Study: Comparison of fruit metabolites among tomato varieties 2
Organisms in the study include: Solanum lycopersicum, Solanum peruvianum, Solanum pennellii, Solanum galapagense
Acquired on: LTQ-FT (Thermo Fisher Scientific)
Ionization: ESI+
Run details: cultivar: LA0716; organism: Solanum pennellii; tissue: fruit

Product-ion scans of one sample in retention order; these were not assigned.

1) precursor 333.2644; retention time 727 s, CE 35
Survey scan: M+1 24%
peak_mz:187.132 height:14, peak_mz:188.203 height:29, peak_mz:259.212 height:100
peak_mz:315.241 height:20, peak_mz:316.255 height:15

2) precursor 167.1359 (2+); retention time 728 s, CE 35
peak_mz:131.119 height:15, peak_mz:158.649 height:100, peak_mz:203.286 height:14

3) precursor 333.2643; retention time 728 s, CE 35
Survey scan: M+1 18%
peak_mz:187.168 height:13, peak_mz:188.227 height:28, peak_mz:259.248 height:100
peak_mz:315.260 height:22, peak_mz:316.232 height:15

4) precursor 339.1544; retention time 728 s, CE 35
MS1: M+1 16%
peak_mz:160.096 height:100, peak_mz:177.097 height:72, peak_mz:322.104 height:50

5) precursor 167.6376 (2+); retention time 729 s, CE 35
peak_mz:131.062 height:13, peak_mz:158.746 height:100, peak_mz:203.253 height:12

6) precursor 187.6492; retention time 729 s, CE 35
peak_mz:131.154 height:100, peak_mz:169.029 height:5, peak_mz:170.157 height:13

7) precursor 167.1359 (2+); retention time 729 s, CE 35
peak_mz:131.103 height:14, peak_mz:158.673 height:100, peak_mz:203.219 height:15

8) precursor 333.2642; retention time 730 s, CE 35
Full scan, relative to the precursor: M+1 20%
peak_mz:129.133 height:37, peak_mz:187.174 height:15, peak_mz:188.239 height:29
peak_mz:259.212 height:100, peak_mz:315.259 height:21, peak_mz:316.260 height:19

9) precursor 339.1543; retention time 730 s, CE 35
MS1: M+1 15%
peak_mz:160.095 height:100, peak_mz:177.052 height:72, peak_mz:322.121 height:61

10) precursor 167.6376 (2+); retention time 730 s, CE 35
peak_mz:131.075 height:14, peak_mz:158.766 height:100, peak_mz:203.244 height:14

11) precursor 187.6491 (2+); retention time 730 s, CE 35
peak_mz:131.138 height:100, peak_mz:170.109 height:18, peak_mz:178.298 height:6

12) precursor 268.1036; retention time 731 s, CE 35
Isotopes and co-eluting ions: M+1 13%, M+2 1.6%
peak_mz:136.064 height:100

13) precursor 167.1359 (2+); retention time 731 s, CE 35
peak_mz:131.130 height:16, peak_mz:158.655 height:100, peak_mz:203.288 height:16

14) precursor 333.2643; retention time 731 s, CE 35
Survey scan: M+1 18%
peak_mz:112.105 height:20, peak_mz:129.171 height:34, peak_mz:187.167 height:14
peak_mz:188.111 height:25, peak_mz:259.232 height:100, peak_mz:315.275 height:18
peak_mz:316.357 height:14

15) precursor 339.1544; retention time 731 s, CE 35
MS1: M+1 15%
peak_mz:160.093 height:100, peak_mz:177.142 height:63, peak_mz:321.306 height:4
peak_mz:322.176 height:53

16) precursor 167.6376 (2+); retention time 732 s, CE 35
peak_mz:131.052 height:13, peak_mz:158.719 height:100, peak_mz:203.189 height:12

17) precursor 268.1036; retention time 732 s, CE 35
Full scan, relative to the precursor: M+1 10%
peak_mz:136.171 height:100

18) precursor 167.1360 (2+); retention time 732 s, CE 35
peak_mz:131.114 height:17, peak_mz:158.647 height:100, peak_mz:203.275 height:17

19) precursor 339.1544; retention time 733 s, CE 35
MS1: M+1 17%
peak_mz:160.137 height:100, peak_mz:177.105 height:62, peak_mz:322.113 height:54

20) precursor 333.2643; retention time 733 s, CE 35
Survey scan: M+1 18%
peak_mz:129.152 height:40, peak_mz:187.165 height:14, peak_mz:188.100 height:31
peak_mz:259.241 height:100, peak_mz:315.265 height:25, peak_mz:316.369 height:19

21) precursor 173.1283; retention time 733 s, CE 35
peak_mz:56.126 height:5, peak_mz:59.329 height:5, peak_mz:73.365 height:5
peak_mz:101.270 height:17, peak_mz:117.320 height:5, peak_mz:127.266 height:11
peak_mz:129.504 height:6, peak_mz:131.242 height:30, peak_mz:132.197 height:5
peak_mz:145.099 height:56, peak_mz:155.096 height:100

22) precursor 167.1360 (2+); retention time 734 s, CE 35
peak_mz:131.082 height:14, peak_mz:158.728 height:100, peak_mz:203.338 height:14

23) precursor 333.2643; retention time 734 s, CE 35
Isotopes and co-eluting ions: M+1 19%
peak_mz:112.124 height:23, peak_mz:187.182 height:16, peak_mz:188.139 height:30
peak_mz:259.241 height:100, peak_mz:315.252 height:21, peak_mz:316.242 height:17

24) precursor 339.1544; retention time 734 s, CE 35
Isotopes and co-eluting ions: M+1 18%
peak_mz:160.126 height:100, peak_mz:177.088 height:68, peak_mz:227.169 height:8
peak_mz:322.037 height:56

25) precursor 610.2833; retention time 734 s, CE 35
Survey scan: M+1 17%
peak_mz:195.108 height:15, peak_mz:196.074 height:7, peak_mz:236.240 height:8
peak_mz:365.263 height:6, peak_mz:366.334 height:12, peak_mz:368.215 height:5
peak_mz:369.182 height:11, peak_mz:397.193 height:47, peak_mz:398.196 height:100
peak_mz:436.168 height:6, peak_mz:437.213 height:11, peak_mz:448.256 height:56
peak_mz:449.221 height:98, peak_mz:577.494 height:5, peak_mz:578.294 height:38

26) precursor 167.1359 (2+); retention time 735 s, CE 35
peak_mz:131.063 height:15, peak_mz:158.648 height:100, peak_mz:203.197 height:16

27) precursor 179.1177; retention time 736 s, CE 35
peak_mz:86.036 height:13, peak_mz:107.070 height:18, peak_mz:111.060 height:10
peak_mz:119.132 height:8, peak_mz:121.154 height:10, peak_mz:124.988 height:10
peak_mz:133.140 height:34, peak_mz:134.145 height:12, peak_mz:137.128 height:43
peak_mz:138.115 height:29, peak_mz:147.153 height:36, peak_mz:151.039 height:92
peak_mz:156.163 height:14, peak_mz:158.109 height:47, peak_mz:161.118 height:100
peak_mz:167.096 height:39, peak_mz:169.846 height:41, peak_mz:170.878 height:15

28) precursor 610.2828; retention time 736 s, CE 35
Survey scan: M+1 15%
peak_mz:195.073 height:15, peak_mz:196.221 height:7, peak_mz:236.144 height:6
peak_mz:237.271 height:4, peak_mz:365.271 height:9, peak_mz:366.287 height:9
peak_mz:368.198 height:6, peak_mz:369.129 height:9, peak_mz:397.234 height:43
peak_mz:398.251 height:100, peak_mz:436.226 height:8, peak_mz:437.164 height:10
peak_mz:448.245 height:46, peak_mz:449.220 height:94, peak_mz:578.228 height:38

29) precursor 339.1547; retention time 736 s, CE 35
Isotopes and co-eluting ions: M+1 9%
peak_mz:160.103 height:100, peak_mz:177.167 height:67, peak_mz:227.078 height:8
peak_mz:322.195 height:54

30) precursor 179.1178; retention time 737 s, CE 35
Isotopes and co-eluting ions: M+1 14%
peak_mz:133.172 height:40, peak_mz:135.038 height:9, peak_mz:147.153 height:62
peak_mz:151.102 height:88, peak_mz:156.142 height:10, peak_mz:157.994 height:61
peak_mz:161.103 height:100, peak_mz:161.929 height:15, peak_mz:170.066 height:60
peak_mz:170.917 height:21

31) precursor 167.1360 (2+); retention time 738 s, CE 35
peak_mz:131.059 height:14, peak_mz:158.683 height:100, peak_mz:203.211 height:14

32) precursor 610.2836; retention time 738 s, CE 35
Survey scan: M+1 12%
peak_mz:195.144 height:12, peak_mz:196.128 height:7, peak_mz:236.203 height:6
peak_mz:365.162 height:4, peak_mz:366.210 height:11, peak_mz:368.278 height:6
peak_mz:369.292 height:8, peak_mz:397.259 height:48, peak_mz:398.293 height:95
peak_mz:436.264 height:6, peak_mz:437.269 height:10, peak_mz:448.213 height:45
peak_mz:449.275 height:100, peak_mz:578.262 height:37

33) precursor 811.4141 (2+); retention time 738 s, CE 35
peak_mz:666.231 height:10, peak_mz:680.221 height:37, peak_mz:681.046 height:11
peak_mz:722.865 height:10, peak_mz:728.046 height:5, peak_mz:736.942 height:100
peak_mz:788.229 height:13, peak_mz:788.905 height:6, peak_mz:793.605 height:10
peak_mz:1066.406 height:5, peak_mz:1164.457 height:5, peak_mz:1165.526 height:14
peak_mz:1166.559 height:4, peak_mz:1222.512 height:6

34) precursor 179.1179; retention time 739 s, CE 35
peak_mz:107.042 height:9, peak_mz:120.948 height:5, peak_mz:123.095 height:10
peak_mz:129.131 height:18, peak_mz:132.098 height:8, peak_mz:133.133 height:25
peak_mz:136.164 height:5, peak_mz:137.045 height:13, peak_mz:138.050 height:18
peak_mz:147.107 height:56, peak_mz:148.126 height:6, peak_mz:151.126 height:54
peak_mz:155.855 height:14, peak_mz:158.115 height:40, peak_mz:161.170 height:100
peak_mz:162.142 height:7, peak_mz:166.972 height:30, peak_mz:170.063 height:31

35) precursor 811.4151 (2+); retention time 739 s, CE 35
peak_mz:666.276 height:13, peak_mz:666.952 height:6, peak_mz:680.397 height:57
peak_mz:722.823 height:10, peak_mz:736.431 height:26, peak_mz:737.057 height:100
peak_mz:788.487 height:18, peak_mz:793.383 height:4, peak_mz:794.078 height:7
peak_mz:1066.455 height:6, peak_mz:1164.481 height:8, peak_mz:1165.491 height:18
peak_mz:1166.552 height:6, peak_mz:1221.503 height:5, peak_mz:1222.531 height:9

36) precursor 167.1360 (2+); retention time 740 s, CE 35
peak_mz:131.106 height:15, peak_mz:158.625 height:100, peak_mz:203.220 height:15

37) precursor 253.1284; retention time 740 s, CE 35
peak_mz:90.927 height:8, peak_mz:127.048 height:15, peak_mz:145.129 height:38
peak_mz:162.906 height:100, peak_mz:169.112 height:9, peak_mz:197.208 height:4
peak_mz:198.984 height:24, peak_mz:207.105 height:9, peak_mz:208.129 height:17
peak_mz:217.110 height:18, peak_mz:225.191 height:6, peak_mz:235.165 height:20
peak_mz:236.233 height:4, peak_mz:238.202 height:10, peak_mz:243.923 height:6

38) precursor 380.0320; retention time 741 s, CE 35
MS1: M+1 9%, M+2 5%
peak_mz:312.015 height:100

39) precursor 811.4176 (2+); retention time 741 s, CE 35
peak_mz:666.391 height:13, peak_mz:679.991 height:11, peak_mz:680.639 height:39
peak_mz:722.968 height:13, peak_mz:727.821 height:4, peak_mz:728.645 height:5
peak_mz:736.928 height:100, peak_mz:737.965 height:5, peak_mz:788.544 height:17
peak_mz:793.748 height:9, peak_mz:1066.504 height:7, peak_mz:1164.506 height:6
peak_mz:1165.540 height:14, peak_mz:1166.600 height:5, peak_mz:1222.535 height:8

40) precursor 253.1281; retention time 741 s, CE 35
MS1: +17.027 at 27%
peak_mz:85.114 height:10, peak_mz:90.936 height:7, peak_mz:127.066 height:15
peak_mz:141.080 height:4, peak_mz:145.068 height:49, peak_mz:163.030 height:100
peak_mz:169.130 height:15, peak_mz:175.199 height:4, peak_mz:197.236 height:7
peak_mz:199.064 height:35, peak_mz:201.068 height:8, peak_mz:207.259 height:22
peak_mz:208.247 height:36, peak_mz:217.097 height:41, peak_mz:225.256 height:15
peak_mz:235.091 height:47, peak_mz:236.155 height:13, peak_mz:244.188 height:19

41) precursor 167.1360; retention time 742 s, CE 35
peak_mz:131.045 height:14, peak_mz:158.640 height:100

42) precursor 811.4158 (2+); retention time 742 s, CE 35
peak_mz:666.201 height:11, peak_mz:666.949 height:5, peak_mz:680.202 height:56
peak_mz:681.007 height:16, peak_mz:722.769 height:12, peak_mz:728.366 height:6
peak_mz:736.744 height:100, peak_mz:737.414 height:53, peak_mz:788.520 height:27
peak_mz:793.832 height:17, peak_mz:801.932 height:6, peak_mz:1065.440 height:6
peak_mz:1066.389 height:9, peak_mz:1164.607 height:12, peak_mz:1165.581 height:15
peak_mz:1166.500 height:7, peak_mz:1222.533 height:10

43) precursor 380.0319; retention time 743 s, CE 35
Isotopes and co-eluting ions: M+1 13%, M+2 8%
peak_mz:311.930 height:100

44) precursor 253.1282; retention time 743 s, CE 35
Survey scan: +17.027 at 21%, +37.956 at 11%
peak_mz:85.095 height:14, peak_mz:127.093 height:14, peak_mz:145.025 height:37
peak_mz:151.023 height:6, peak_mz:162.881 height:100, peak_mz:169.103 height:7
peak_mz:193.220 height:5, peak_mz:197.173 height:6, peak_mz:199.192 height:14
peak_mz:207.207 height:12, peak_mz:208.175 height:22, peak_mz:216.972 height:21
peak_mz:225.130 height:14, peak_mz:235.048 height:48, peak_mz:243.954 height:20
peak_mz:244.882 height:5

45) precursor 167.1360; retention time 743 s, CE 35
peak_mz:131.104 height:100, peak_mz:150.163 height:11

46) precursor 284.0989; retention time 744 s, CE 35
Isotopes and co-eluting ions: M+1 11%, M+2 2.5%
peak_mz:152.093 height:100

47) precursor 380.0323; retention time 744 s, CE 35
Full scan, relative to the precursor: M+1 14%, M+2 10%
peak_mz:311.984 height:100

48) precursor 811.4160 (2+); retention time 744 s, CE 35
peak_mz:666.221 height:8, peak_mz:680.168 height:35, peak_mz:680.936 height:15
peak_mz:722.804 height:7, peak_mz:728.302 height:4, peak_mz:736.920 height:100
peak_mz:737.946 height:4, peak_mz:788.298 height:9, peak_mz:789.091 height:6
peak_mz:794.026 height:8, peak_mz:1066.529 height:6, peak_mz:1164.682 height:7
peak_mz:1165.564 height:13, peak_mz:1166.494 height:5, peak_mz:1222.485 height:6

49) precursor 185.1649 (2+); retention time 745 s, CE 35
peak_mz:121.222 height:5, peak_mz:149.107 height:5, peak_mz:167.637 height:12
peak_mz:176.464 height:100, peak_mz:203.294 height:9

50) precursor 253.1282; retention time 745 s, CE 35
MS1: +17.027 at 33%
peak_mz:126.958 height:15, peak_mz:136.106 height:32, peak_mz:144.860 height:17
peak_mz:151.010 height:11, peak_mz:162.989 height:69, peak_mz:169.075 height:8
peak_mz:179.105 height:8, peak_mz:199.113 height:11, peak_mz:199.874 height:8
peak_mz:207.077 height:52, peak_mz:208.145 height:61, peak_mz:209.117 height:8
peak_mz:216.796 height:9, peak_mz:225.234 height:8, peak_mz:235.136 height:100
peak_mz:236.197 height:55, peak_mz:237.075 height:7, peak_mz:242.856 height:8

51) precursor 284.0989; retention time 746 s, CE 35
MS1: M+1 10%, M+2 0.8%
peak_mz:152.067 height:100

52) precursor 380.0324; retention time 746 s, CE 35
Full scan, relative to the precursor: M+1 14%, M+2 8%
peak_mz:311.949 height:100

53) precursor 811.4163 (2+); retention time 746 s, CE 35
peak_mz:666.214 height:10, peak_mz:666.978 height:4, peak_mz:680.301 height:46
peak_mz:681.049 height:12, peak_mz:722.960 height:15, peak_mz:736.919 height:100
peak_mz:737.884 height:7, peak_mz:788.310 height:16, peak_mz:788.955 height:6
peak_mz:793.705 height:6, peak_mz:1066.590 height:7, peak_mz:1164.525 height:7
peak_mz:1165.518 height:18, peak_mz:1166.529 height:5, peak_mz:1222.428 height:7

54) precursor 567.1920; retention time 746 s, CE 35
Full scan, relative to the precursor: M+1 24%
peak_mz:284.050 height:100

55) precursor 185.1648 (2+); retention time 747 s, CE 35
peak_mz:121.236 height:6, peak_mz:149.088 height:5, peak_mz:167.646 height:12
peak_mz:176.454 height:100, peak_mz:203.293 height:9

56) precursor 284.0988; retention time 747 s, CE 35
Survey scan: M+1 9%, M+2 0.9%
peak_mz:152.083 height:100

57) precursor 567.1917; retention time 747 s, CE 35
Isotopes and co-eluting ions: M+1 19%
peak_mz:284.000 height:100

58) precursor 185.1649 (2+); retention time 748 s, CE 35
peak_mz:121.205 height:6, peak_mz:149.082 height:6, peak_mz:167.646 height:17
peak_mz:176.439 height:100, peak_mz:203.195 height:10

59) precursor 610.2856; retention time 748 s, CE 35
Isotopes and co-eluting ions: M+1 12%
peak_mz:195.144 height:14, peak_mz:196.233 height:6, peak_mz:236.178 height:8
peak_mz:237.218 height:4, peak_mz:365.209 height:6, peak_mz:366.169 height:11
peak_mz:368.200 height:7, peak_mz:369.212 height:10, peak_mz:397.233 height:40
peak_mz:398.230 height:100, peak_mz:436.204 height:6, peak_mz:437.263 height:10
peak_mz:448.240 height:40, peak_mz:449.214 height:91, peak_mz:578.260 height:33
peak_mz:593.133 height:5

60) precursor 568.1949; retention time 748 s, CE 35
peak_mz:284.289 height:69, peak_mz:285.095 height:100, peak_mz:322.062 height:4
peak_mz:329.244 height:6, peak_mz:342.146 height:10, peak_mz:348.989 height:10
peak_mz:383.124 height:13, peak_mz:395.702 height:5, peak_mz:412.449 height:17
peak_mz:420.240 height:5, peak_mz:433.892 height:9, peak_mz:435.676 height:8
peak_mz:436.480 height:5, peak_mz:475.726 height:5, peak_mz:495.290 height:7
peak_mz:540.307 height:5, peak_mz:545.902 height:12, peak_mz:558.181 height:8
